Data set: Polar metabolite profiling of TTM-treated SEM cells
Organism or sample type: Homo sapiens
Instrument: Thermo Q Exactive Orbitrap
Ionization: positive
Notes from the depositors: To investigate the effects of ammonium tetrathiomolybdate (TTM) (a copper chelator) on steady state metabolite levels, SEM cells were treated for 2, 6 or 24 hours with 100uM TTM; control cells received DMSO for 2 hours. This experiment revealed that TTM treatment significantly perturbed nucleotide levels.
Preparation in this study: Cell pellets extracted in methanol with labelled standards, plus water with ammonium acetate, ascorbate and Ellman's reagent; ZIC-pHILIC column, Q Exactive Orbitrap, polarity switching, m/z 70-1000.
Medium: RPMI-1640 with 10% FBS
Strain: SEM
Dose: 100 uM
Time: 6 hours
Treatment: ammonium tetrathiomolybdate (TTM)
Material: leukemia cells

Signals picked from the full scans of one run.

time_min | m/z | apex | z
1.65 | 817.653 | 2.8e5 | -
1.65 | 260.165 | 2.6e5 | -
1.65 | 568.341 | 2.5e5 | -
1.65 | 197.118 | 2.5e5 | -
1.65 | 318.192 | 1.9e5 | -
1.67 | 237.149 | 5.9e5 | -
1.67 | 327.228 | 4.4e5 | -
1.67 | 211.181 | 4.2e5 | -
1.67 | 270.179 | 3.3e5 | -
1.67 | 649.633 | 2.6e5 | -
1.67 | 279.181 | 2.6e5 | -
1.67 | 300.181 | 2.1e5 | -
1.67 | 504.309 | 2.0e5 | -
1.67 | 123.117 | 1.6e5 | -
1.67 | 409.271 | 1.6e5 | -
1.69 | 205.159 | 6.3e5 | -
1.69 | 191.165 | 3.2e5 | -
1.69 | 326.254 | 2.8e5 | -
1.69 | 123.100 | 2.8e5 | -
1.69 | 167.107 | 2.6e5 | -
1.69 | 428.276 | 2.5e5 | -
1.69 | 272.186 | 2.4e5 | -
1.69 | 101.060 | 1.8e5 | -
1.71 | 523.360 | 4.9e5 | -
1.71 | 343.223 | 4.2e5 | -
1.71 | 286.249 | 3.1e5 | -
1.71 | 544.341 | 2.8e5 | -
1.71 | 243.685 | 2.6e5 | -
1.71 | 378.988 | 2.4e5 | -
1.71 | 208.170 | 2.1e5 | -
1.71 | 408.369 | 1.9e5 | -
1.73 | 309.228 | 9.6e5 | -
1.73 | 123.081 | 3.4e5 | -
1.73 | 207.160 | 2.7e5 | -
1.73 | 228.160 | 2.1e5 | -
1.73 | 183.102 | 1.8e5 | -
1.73 | 308.280 | 1.7e5 | -
1.75 | 176.071 | 9.3e5 | -
1.75 | 266.176 | 6.9e5 | -
1.75 | 648.630 | 5.0e5 | -
